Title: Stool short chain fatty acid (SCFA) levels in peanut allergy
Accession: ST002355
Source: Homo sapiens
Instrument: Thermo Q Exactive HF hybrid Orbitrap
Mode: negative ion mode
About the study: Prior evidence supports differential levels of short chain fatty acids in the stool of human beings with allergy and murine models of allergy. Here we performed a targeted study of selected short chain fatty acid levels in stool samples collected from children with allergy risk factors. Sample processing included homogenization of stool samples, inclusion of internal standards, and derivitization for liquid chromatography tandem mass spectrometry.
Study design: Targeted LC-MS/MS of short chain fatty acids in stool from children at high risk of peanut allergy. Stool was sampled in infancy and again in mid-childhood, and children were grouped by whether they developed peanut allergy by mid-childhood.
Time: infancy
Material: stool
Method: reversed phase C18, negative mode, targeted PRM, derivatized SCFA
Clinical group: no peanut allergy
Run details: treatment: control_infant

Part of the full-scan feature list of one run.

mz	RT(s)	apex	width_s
191.071	550	6.6e3	6
207.984	550	5.7e3	4
392.847	551	5.8e3	33
235.990	551	1.6e4	8
192.971	551	5.4e3	10
342.825	551	5.4e3	4
171.019	551	5.7e3	3
416.848	551	5.2e3	3
235.995	552	8.1e3	2
152.035	552	7.8e3	6
199.059	552	5.4e3	4
402.106	552	1.0e4	2
489.831	552	6.0e3	2
354.958	552	5.7e3	28
176.817	552	2.0e4	62
407.098	552	1.6e4	2
235.861	552	1.5e4	4
370.887	552	1.1e4	60
239.123	553	1.3e4	8
375.087	553	9.6e3	2
334.912	553	1.4e4	1
297.153	553	1.1e4	33
381.058	553	8.7e3	2
297.175	555	2.9e4	4
344.050	555	2.6e4	7
224.999	555	2.4e4	78
328.187	555	2.3e4	6
388.088	555	2.3e4	4
375.119	555	2.8e4	3
415.074	555	2.8e4	4
284.132	555	2.8e4	4
343.138	555	2.5e4	4
448.043	555	2.3e4	5
317.952	555	2.3e4	6
232.932	555	1.9e4	64
309.154	556	2.7e4	6
345.057	556	2.6e4	5
386.089	556	2.5e4	4
164.999	556	2.5e4	5
382.052	556	2.4e4	6
349.082	556	2.3e4	5
259.910	556	2.8e4	4
278.119	556	2.7e4	2
207.919	556	2.2e4	65
174.914	556	2.1e4	10
262.912	557	2.0e4	13
339.912	557	1.8e4	3
166.926	558	2.7e4	1
174.996	558	2.4e4	14
286.909	558	1.6e4	12
181.015	558	1.3e4	3
232.987	558	1.1e4	11
226.111	558	9.6e3	7
191.931	558	1.7e4	13
274.961	558	1.3e4	3
305.138	558	1.2e4	2
168.030	558	1.5e4	13
294.985	558	1.1e4	6
424.819	558	9.9e3	11
162.019	558	9.9e3	12
196.922	558	8.9e3	10
399.920	558	8.6e3	11
214.019	558	7.9e3	3
187.097	559	1.6e4	13
488.829	559	1.5e4	11
320.904	559	1.3e4	11
228.994	559	1.3e4	3
287.906	559	1.2e4	12
159.066	559	1.2e4	11
199.899	559	1.1e4	2
405.877	559	1.1e4	2
437.849	559	1.1e4	11
259.919	559	9.8e3	4
185.081	559	9.5e3	2
192.932	559	8.7e3	11
282.950	559	8.6e3	10
273.924	559	7.6e3	10
154.898	559	7.5e3	9
489.872	559	6.5e3	9
356.941	559	6.1e3	9
302.900	559	1.9e4	12
197.940	559	1.2e4	12
171.102	559	1.2e4	12
199.898	559	9.4e3	10
495.847	559	7.9e3	3
204.937	559	7.6e3	3
267.887	559	7.2e3	10
324.883	559	6.5e3	9
265.890	559	1.4e4	11
224.921	559	1.2e4	12
343.868	559	1.1e4	12
250.965	559	9.8e3	10
196.944	559	7.3e3	10
324.909	559	6.9e3	11
310.164	559	6.7e3	3
154.918	559	6.5e3	10
169.086	559	6.2e3	10
299.100	559	5.7e3	2
241.892	559	5.6e3	9
183.913	559	5.5e3	3
173.081	559	9.7e3	12
157.086	559	8.8e3	8
282.954	559	7.8e3	10
272.081	559	7.4e3	2
180.812	559	7.3e3	9
355.856	559	6.9e3	9
309.870	559	6.7e3	10
257.819	559	6.6e3	9
301.935	559	5.8e3	10
210.937	559	5.4e3	10
191.107	560	9.4e3	11
247.963	560	5.2e3	5
248.919	560	8.8e3	11
309.857	560	8.5e3	3
352.873	560	7.3e3	10
207.877	560	6.1e3	11
162.893	560	5.2e3	5
375.844	560	1.7e4	12
367.907	560	9.4e3	12
209.834	560	8.2e3	10
182.945	560	6.5e3	10
179.981	560	5.8e3	6
266.910	560	5.6e3	10
328.904	561	2.1e4	13
156.987	561	9.9e3	11
234.934	561	9.0e3	11
162.838	561	2.5e4	10
205.839	561	2.2e4	11
359.872	561	1.7e4	13
168.002	561	1.3e4	10
326.189	561	9.0e3	3
223.902	561	7.9e3	11
339.912	561	7.8e3	2
184.918	561	2.1e4	12
245.230	561	1.2e4	5
208.061	561	1.2e4	9
370.887	561	1.1e4	12
215.129	561	1.0e4	11
429.860	561	8.3e3	11
288.937	561	8.2e3	10
249.919	561	6.2e3	10
273.171	561	6.0e3	3
207.984	561	5.7e3	9
189.016	561	5.7e3	7
220.913	561	5.5e3	9
209.919	561	5.5e3	7
168.920	561	5.3e3	5
482.813	561	5.3e3	2
316.888	561	5.1e3	3
252.997	562	1.6e4	12
292.909	562	1.2e4	10
271.902	562	6.6e3	11
348.860	562	5.1e3	5
182.977	562	1.6e4	13
292.987	562	1.0e4	10
200.933	562	8.0e3	12
350.859	562	7.5e3	10
334.881	562	6.3e3	10
219.931	562	6.3e3	10
217.928	562	2.3e4	3
174.997	562	2.0e4	4
170.870	562	1.9e4	11
235.991	562	1.6e4	4
339.912	562	8.3e3	4
197.889	562	5.4e3	10
278.971	562	5.3e3	5
215.930	562	2.1e4	3
172.867	562	1.2e4	11
322.887	562	1.2e4	11
481.878	562	6.2e3	11
377.274	563	5.9e3	3
276.922	563	5.8e3	7
160.841	563	2.8e4	10
207.837	563	2.5e4	10
342.214	563	2.4e4	5
298.944	563	1.8e4	12
266.924	563	1.3e4	11
261.893	563	8.6e3	11
250.888	563	5.6e3	10
345.085	563	2.4e4	2
443.866	563	1.8e4	13
246.965	563	1.8e4	13
339.885	563	1.1e4	11
269.086	563	1.1e4	4
227.924	563	6.3e3	9
272.945	563	6.0e3	9
354.896	563	5.3e3	5
369.861	563	9.2e3	11
177.952	563	5.6e3	10
323.939	563	5.4e3	5
217.865	564	2.7e4	11
168.923	564	2.6e4	11
415.113	564	2.1e4	3
200.998	564	1.2e4	12
343.894	564	7.8e3	10
321.904	564	7.3e3	10
230.766	564	7.0e3	9
181.917	564	6.6e3	11
226.899	564	5.6e3	5
287.913	564	5.3e3	7
